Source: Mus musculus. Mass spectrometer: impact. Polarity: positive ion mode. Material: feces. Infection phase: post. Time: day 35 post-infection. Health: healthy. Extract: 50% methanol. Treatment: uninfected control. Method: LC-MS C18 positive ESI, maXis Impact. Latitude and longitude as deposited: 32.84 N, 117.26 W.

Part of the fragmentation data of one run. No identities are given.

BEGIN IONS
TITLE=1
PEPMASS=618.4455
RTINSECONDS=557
117.0964 100
175.1369 77
447.2954 63
133.0900 56
505.3405 54
233.1782 50
115.0801 45
595.3702 43
563.3762 41
389.2528 40
313.2021 36
99.0852 30
363.2019 30
157.1272 29
157.1093 26
425.2636 25
177.1166 24
454.2813 24
87.0494 23
331.2129 23
479.2829 22
305.1570 22
433.2750 22
375.2382 21
396.2426 21
421.2440 20
540.0099 20
186.1287 20
537.3273 20
371.2458 19
477.2984 19
506.3399 17
615.3962 17
483.3098 16
END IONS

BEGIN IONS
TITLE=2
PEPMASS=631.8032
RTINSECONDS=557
117.0958 100
629.4089 89
447.2913 89
175.1379 88
629.7430 81
563.3765 78
505.3351 71
630.0779 59
389.2500 57
621.4169 52
349.1854 50
233.1781 42
87.0488 38
581.3519 38
115.0802 37
407.2292 36
133.0896 35
99.0856 30
331.2118 29
313.2007 29
177.1163 27
157.1262 26
523.3112 26
89.0637 23
371.2447 22
465.2654 21
186.1273 21
476.2986 20
108.0926 18
144.0804 18
195.1162 18
506.3372 17
448.2945 17
418.2578 16
END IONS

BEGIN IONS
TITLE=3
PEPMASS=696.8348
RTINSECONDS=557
117.0958 100
175.1374 83
133.0911 61
233.1795 56
177.1156 51
99.0851 45
89.0646 39
693.4536 37
115.0803 35
157.1258 31
419.2620 26
87.0496 25
639.3920 24
667.4285 24
447.2926 24
535.3461 23
595.3671 23
389.2540 22
609.3784 21
681.4378 21
653.4050 21
449.2740 20
651.4264 20
565.3560 19
144.0802 19
507.3146 19
551.3463 18
463.2893 18
347.2058 18
521.3273 18
625.3766 18
END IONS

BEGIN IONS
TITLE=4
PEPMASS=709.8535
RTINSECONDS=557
175.1374 100
707.7931 95
707.4614 91
133.0906 89
117.0951 88
708.1322 74
177.1160 54
157.1261 44
89.0642 41
87.0498 38
115.0802 34
491.3159 34
233.1805 32
99.0857 30
607.3975 29
447.2931 26
681.4481 24
667.4260 23
389.2548 23
221.1418 21
191.1320 20
707.2342 20
683.4213 20
419.2676 19
593.3779 19
535.3444 18
144.0816 18
449.2797 18
186.1291 18
393.2126 18
505.3281 17
707.0961 17
101.1009 17
283.1793 17
679.4572 17
493.2975 17
END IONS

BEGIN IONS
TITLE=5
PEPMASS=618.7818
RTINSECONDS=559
117.0956 100
389.2537 84
447.2924 83
505.3337 65
175.1367 60
563.3765 55
133.0900 39
313.2031 37
479.2831 35
233.1785 34
421.2412 32
537.3278 30
115.0798 30
157.1260 28
363.1989 28
331.2122 27
595.3641 25
506.3416 24
99.0850 24
186.1275 24
371.2448 23
615.4007 22
483.3086 21
390.2584 21
564.3740 20
108.0916 20
615.7324 19
177.1169 19
454.2838 18
396.2444 17
305.1576 17
157.1075 17
89.0653 16
END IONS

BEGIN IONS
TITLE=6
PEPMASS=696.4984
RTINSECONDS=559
117.0958 100
175.1364 76
133.0901 61
89.0648 46
99.0854 42
87.0498 38
233.1770 36
157.1270 35
115.0801 34
177.1167 30
693.4484 30
447.2896 24
389.2484 24
681.4442 22
166.0946 21
563.3755 21
621.4212 20
505.3327 20
693.7852 19
463.2872 18
667.4286 18
609.3831 18
683.4239 17
607.4053 17
403.2498 17
144.0814 16
665.4451 16
639.3901 16
433.2744 16
637.4088 15
507.3130 15
653.4125 15
197.1180 15
693.1176 15
477.3026 14
481.2631 14
END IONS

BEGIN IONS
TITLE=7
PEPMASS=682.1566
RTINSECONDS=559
117.0952 100
175.1366 76
133.0901 56
157.1252 48
233.1771 43
99.0852 42
87.0484 40
177.1162 39
679.4431 32
89.0650 28
115.0800 27
679.1131 25
623.3995 25
389.2469 24
667.4220 24
349.1852 23
637.4158 23
447.2863 22
579.3680 22
521.3320 21
391.2312 21
419.2552 20
463.2893 20
535.3369 20
151.0906 20
678.7807 19
377.2181 19
477.3063 18
479.2828 18
563.3746 18
551.3395 18
651.4329 18
483.3051 17
537.3246 17
END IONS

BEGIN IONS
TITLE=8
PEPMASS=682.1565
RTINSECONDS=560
117.0951 100
175.1367 67
133.0901 59
115.0797 38
157.1275 38
679.1127 37
99.0848 36
233.1772 35
177.1153 33
679.4513 33
87.0496 32
89.0652 28
389.2462 25
419.2649 22
447.2981 22
433.2765 21
463.2913 21
477.3023 21
391.2337 19
449.2765 19
405.2503 18
505.3336 18
653.4167 18
637.4131 17
435.2543 17
549.3616 16
521.3320 16
535.3441 16
593.3865 16
371.2390 16
565.3572 15
563.3792 15
507.3162 15
621.4139 15
END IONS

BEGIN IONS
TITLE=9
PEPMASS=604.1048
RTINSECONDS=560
117.0961 100
447.2939 87
563.3788 61
175.1363 61
505.3362 57
389.2513 56
233.1769 48
435.2566 36
313.2031 34
99.0850 33
331.2137 32
377.2156 32
133.0903 31
493.3038 29
89.0650 29
551.3446 28
506.3401 27
390.2570 25
461.2913 25
186.1274 23
371.2410 21
448.2975 21
177.1166 20
600.7291 18
432.2837 17
157.1094 16
108.0903 16
429.2834 16
81.0380 16
END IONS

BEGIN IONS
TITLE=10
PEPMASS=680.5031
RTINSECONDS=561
117.0955 100
175.1378 59
133.0909 48
89.0655 45
157.1260 40
99.0858 38
177.1166 36
447.2915 33
115.0798 33
678.1042 32
505.3309 28
233.1787 26
87.0495 25
389.2472 25
677.4122 22
419.2617 22
144.0816 21
667.4239 21
678.7744 20
563.3811 19
433.2760 19
108.0910 19
537.3258 19
665.4332 19
579.3707 18
678.4331 17
669.4003 16
621.4216 16
593.3865 16
490.3127 15
637.4127 15
507.3141 15
477.3020 15
361.2258 15
377.2179 14
END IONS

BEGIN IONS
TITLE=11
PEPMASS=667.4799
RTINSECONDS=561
117.0957 100
175.1369 72
133.0909 51
87.0498 45
177.1163 32
115.0803 32
89.0657 31
447.2917 31
157.1270 28
233.1790 26
664.4385 24
651.4285 23
563.3738 23
664.1044 22
477.3006 22
463.2896 21
637.4114 21
389.2480 21
419.2664 20
623.3995 20
405.2470 20
521.3303 19
432.2759 18
347.2081 18
565.3536 18
99.0856 18
593.3918 17
439.2760 17
391.2350 17
535.3486 16
505.3352 16
END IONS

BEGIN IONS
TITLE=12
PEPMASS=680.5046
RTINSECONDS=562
117.0959 100
175.1363 74
157.1258 52
133.0903 49
447.2938 46
678.1068 46
389.2534 44
115.0793 44
233.1780 43
177.1164 41
678.4410 41
99.0851 35
87.0501 28
505.3328 28
89.0647 28
678.7756 27
433.2708 25
437.2362 25
563.3769 25
375.2372 25
491.3234 24
621.4161 24
669.4096 23
665.4501 22
607.3972 21
677.4053 21
371.2386 20
448.2990 19
625.3741 18
144.0805 18
393.2102 18
495.2815 17
609.3775 17
166.0955 16
411.2544 16
186.1281 16
END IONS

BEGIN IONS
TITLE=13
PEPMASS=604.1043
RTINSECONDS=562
117.0946 100
447.2933 94
389.2521 88
505.3379 65
133.0889 56
563.3796 55
175.1364 45
377.2167 39
600.7290 37
331.2103 36
551.3401 35
429.2856 30
601.4022 29
371.2414 29
87.0507 28
115.0797 28
601.0652 28
233.1770 27
493.3009 26
519.3349 26
506.3401 25
461.2949 25
313.2016 24
157.1284 23
432.2665 23
409.2679 22
491.3136 21
490.3091 21
461.7937 21
380.2500 21
157.1063 20
403.2494 20
186.1311 20
END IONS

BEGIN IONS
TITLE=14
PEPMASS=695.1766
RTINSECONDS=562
693.1164 100
692.7827 82
693.4540 72
117.0955 57
175.1366 42
447.2938 33
505.3337 30
389.2533 25
157.1268 23
233.1777 23
563.3738 22
87.0503 21
621.4197 20
679.4631 20
133.0904 17
99.0867 17
655.3920 16
177.1163 15
513.3221 14
115.0811 13
597.3500 13
331.2106 13
313.2000 12
539.3041 12
669.1125 12
600.3821 11
481.2627 11
506.3397 11
371.2413 11
571.3558 11
108.0915 10
542.3358 10
564.3803 10
455.2725 9
END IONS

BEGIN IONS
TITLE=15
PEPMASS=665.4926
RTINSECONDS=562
117.0953 100
175.1371 67
133.0903 63
87.0497 60
233.1774 52
157.1261 47
447.2946 40
115.0795 36
99.0849 36
177.1166 33
505.3352 30
563.3731 28
389.2491 28
663.4290 24
663.7660 23
419.2636 21
477.3048 21
637.4174 19
391.2311 19
593.3882 19
361.2180 17
621.4166 16
579.3682 16
349.1879 16
393.2100 16
371.2373 16
313.2010 16
END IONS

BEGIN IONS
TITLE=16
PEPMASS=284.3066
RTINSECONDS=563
266.2898 100
84.0869 87
236.9991 51
98.1014 40
177.0161 40
70.0717 35
97.1083 30
236.0070 29
81.0756 29
END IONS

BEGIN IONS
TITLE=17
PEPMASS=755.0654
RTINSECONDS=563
117.0959 100
175.1372 84
447.2944 74
505.3363 62
621.4194 59
389.2534 58
563.3788 52
233.1786 50
679.4627 49
157.1267 46
737.5018 37
186.1283 29
115.0801 29
99.0856 26
448.2964 22
133.0900 20
313.2018 20
157.1096 20
331.2125 20
87.0500 18
506.3382 18
564.3818 18
215.1491 17
137.1123 17
622.4174 17
291.2203 16
108.0913 16
371.2411 16
680.4650 14
698.4552 14
177.1170 14
738.5115 12
390.2548 12
89.0656 11
244.1692 11
166.1326 11
END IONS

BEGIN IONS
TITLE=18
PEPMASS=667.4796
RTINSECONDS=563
117.0962 100
175.1372 77
447.2930 57
505.3349 53
133.0907 53
389.2527 51
99.0853 46
563.3770 42
621.4189 41
233.1785 37
157.1275 36
115.0798 36
313.2026 33
87.0487 33
393.2118 33
177.1165 31
664.4374 27
625.3821 27
451.2535 26
371.2429 23
665.4384 21
89.0656 20
108.0919 18
186.1275 18
469.2900 17
448.2949 17
477.3039 17
498.3099 16
651.4322 16
607.4019 16
331.2080 16
469.7959 16
639.3871 16
411.2516 15
567.3389 15
END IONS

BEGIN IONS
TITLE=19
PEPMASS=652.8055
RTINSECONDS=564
117.0955 100
175.1366 87
115.0798 55
133.0902 44
177.1162 43
233.1772 41
447.2932 40
87.0498 37
389.2533 34
505.3376 34
99.0860 34
89.0656 34
649.4274 33
157.1275 30
637.4107 29
649.7595 28
313.2011 25
563.3763 25
650.1055 23
463.2897 23
391.2268 22
419.2640 21
461.2949 20
623.3990 19
433.2772 19
523.3116 19
593.3899 18
477.3080 17
421.2451 17
621.4159 17
579.3697 17
END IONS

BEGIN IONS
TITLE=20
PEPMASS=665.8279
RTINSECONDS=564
117.0953 100
175.1374 64
447.2931 53
663.7701 51
389.2512 45
505.3370 44
663.4365 38
133.0906 33
563.3804 33
157.1268 33
87.0498 33
233.1783 32
115.0807 31
393.2127 30
621.4201 30
664.1028 28
89.0652 27
625.3741 25
177.1163 23
99.0864 21
371.2403 21
331.2121 20
527.3303 19
564.3827 18
313.2030 17
144.0826 17
451.2532 16
349.1878 15
469.2900 14
581.3529 13
607.3986 13
108.0903 13
567.3372 13
411.2490 13
440.2729 12
END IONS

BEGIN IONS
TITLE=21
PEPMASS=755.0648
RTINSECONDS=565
117.0960 100
175.1368 83
447.2953 73
505.3365 70
563.3768 66
389.2544 62
233.1793 50
679.4611 47
621.4194 46
157.1263 39
186.1276 35
115.0790 34
737.5040 31
157.1087 30
99.0851 28
331.2139 24
313.2028 24
506.3401 23
622.4211 20
448.2947 20
133.0910 18
564.3842 16
87.0494 15
291.2199 15
108.0906 14
390.2566 14
215.1514 14
371.2419 14
244.1680 13
137.1129 13
680.4602 13
177.1177 12
738.5033 12
255.1612 11
118.0984 11
445.2794 10
END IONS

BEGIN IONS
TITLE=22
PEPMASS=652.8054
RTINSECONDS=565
117.0956 100
175.1373 80
447.2940 62
389.2518 49
505.3319 46
563.3761 44
133.0906 40
621.4173 38
99.0861 37
233.1788 34
639.3924 32
115.0800 30
157.1265 29
89.0650 29
177.1180 26
407.2241 26
331.2130 26
313.2009 25
349.1847 24
87.0500 21
144.0827 19
523.3115 18
506.3351 17
535.3527 17
649.4307 17
491.3214 16
186.1271 16
649.7639 16
549.3608 15
593.3865 15
537.3245 15
581.3508 15
363.2025 15
390.2600 14
433.2787 14
END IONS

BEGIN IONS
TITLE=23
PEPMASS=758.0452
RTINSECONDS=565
117.0959 100
505.3354 96
563.3791 93
447.2944 87
389.2537 82
175.1369 75
756.5100 72
621.4174 68
679.4583 64
186.1286 48
737.5015 46
157.1266 43
233.1781 42
115.0797 33
99.0853 30
331.2102 29
622.4242 28
738.5099 28
313.2013 28
564.3817 28
157.1086 27
506.3397 22
680.4645 22
448.2964 22
133.0911 21
390.2563 18
215.1517 18
371.2411 17
291.2220 17
756.1535 15
619.4017 14
561.3531 14
244.1683 14
503.3181 14
87.0490 14
177.1164 13
END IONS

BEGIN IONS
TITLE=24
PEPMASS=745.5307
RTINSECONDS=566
117.0958 100
175.1366 73
447.2956 40
99.0856 40
115.0806 39
505.3354 38
157.1264 37
563.3776 36
621.4201 36
389.2538 33
133.0901 33
233.1788 32
679.4614 32
737.5040 25
87.0490 22
177.1181 22
108.0910 20
89.0658 19
409.2685 17
157.1086 17
313.2008 17
186.1282 17
291.2203 16
496.3315 15
622.4205 15
144.0823 14
371.2417 14
467.3093 14
742.4860 14
741.8179 14
506.3376 13
331.2111 13
738.5054 13
742.1518 13
380.2497 13
438.2904 12
END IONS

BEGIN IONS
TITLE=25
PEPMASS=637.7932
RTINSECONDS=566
117.0962 100
175.1376 77
635.6635 69
635.9117 49
157.1263 49
447.2951 49
133.0903 47
635.4180 46
87.0497 44
99.0854 42
505.3356 41
389.2536 37
115.0800 36
621.4221 35
89.0656 29
563.3773 28
233.1777 27
634.7498 26
593.3834 25
636.1693 25
433.2779 24
108.0910 23
305.1555 22
635.0876 21
419.2609 21
177.1164 21
363.2013 21
371.2423 20
375.2388 18
405.2492 18
595.3681 18
549.3620 18
END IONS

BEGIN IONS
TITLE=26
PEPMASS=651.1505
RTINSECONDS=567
117.0961 100
649.0924 92
648.7576 89
447.2925 83
389.2516 69
175.1370 69
505.3341 66
649.4286 58
563.3710 57
621.4172 55
157.1277 44
133.0909 43
99.0863 43
648.6866 41
233.1783 39
639.3957 39
648.9396 38
115.0803 38
648.4388 35
581.3503 32
313.2002 29
177.1152 28
349.1859 28
89.0654 28
331.2124 26
418.2567 24
407.2269 24
523.3094 22
87.0506 22
564.3785 22
476.2990 21
465.2695 19
186.1273 19
433.2765 18
429.2870 18
108.0905 17
END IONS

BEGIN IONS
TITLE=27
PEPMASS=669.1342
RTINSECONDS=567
447.2952 100
117.0962 87
563.3787 74
175.1376 71
505.3370 68
389.2540 64
621.4211 56
233.1794 49
99.0858 42
157.1276 42
625.3787 37
469.2922 33
331.2104 33
313.2011 32
115.0797 32
567.3338 31
393.2121 30
87.0486 29
564.3791 28
509.2987 28
498.3149 28
527.3301 28
440.2722 28
622.4201 27
133.0898 26
177.1172 26
166.0954 25
371.2435 25
506.3378 24
451.2537 23
186.1277 21
448.2934 20
157.1091 20
409.2666 20
END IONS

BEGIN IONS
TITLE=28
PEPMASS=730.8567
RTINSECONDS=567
117.0963 100
175.1375 71
727.4727 48
157.1260 47
133.0903 47
233.1784 42
115.0800 40
99.0846 40
727.1435 36
727.8106 32
177.1158 29
89.0645 25
144.0818 25
728.4971 22
87.0500 20
729.0025 20
447.2937 18
681.4444 16
108.0904 16
389.2473 16
579.3723 15
405.2473 15
725.4661 15
166.0947 15
493.3014 15
535.3486 15
371.2361 14
651.4235 14
451.2570 14
435.2628 13
521.3245 13
565.3536 13
151.0919 13
678.4467 13
728.1444 13
678.1054 12
END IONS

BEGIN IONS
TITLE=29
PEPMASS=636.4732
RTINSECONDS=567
117.0957 100
447.2943 65
175.1367 64
389.2530 55
505.3365 49
133.0906 47
634.0856 41
563.3770 39
115.0810 37
99.0853 37
233.1789 37
157.1254 35
634.4167 32
454.2874 27
313.2006 27
177.1175 27
634.7509 26
595.3712 26
363.2041 25
621.4188 25
433.2796 23
89.0649 21
479.2784 21
421.2433 20
429.2838 19
87.0486 19
186.1292 19
512.3266 18
396.2447 18
331.2124 18
367.2250 17
END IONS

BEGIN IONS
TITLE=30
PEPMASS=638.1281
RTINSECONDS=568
117.0955 100
447.2957 95
505.3353 87
389.2538 79
175.1369 75
621.4179 68
563.3773 63
133.0907 55
233.1781 48
115.0808 45
87.0504 43
89.0649 42
99.0851 42
635.4064 42
635.6617 38
157.1264 37
421.2421 36
634.7557 35
537.3262 34
595.3661 33
479.2864 32
363.2015 31
331.2106 29
313.2005 29
483.3125 28
177.1169 26
448.2998 26
371.2434 25
305.1600 25
635.0813 24
622.4221 23
END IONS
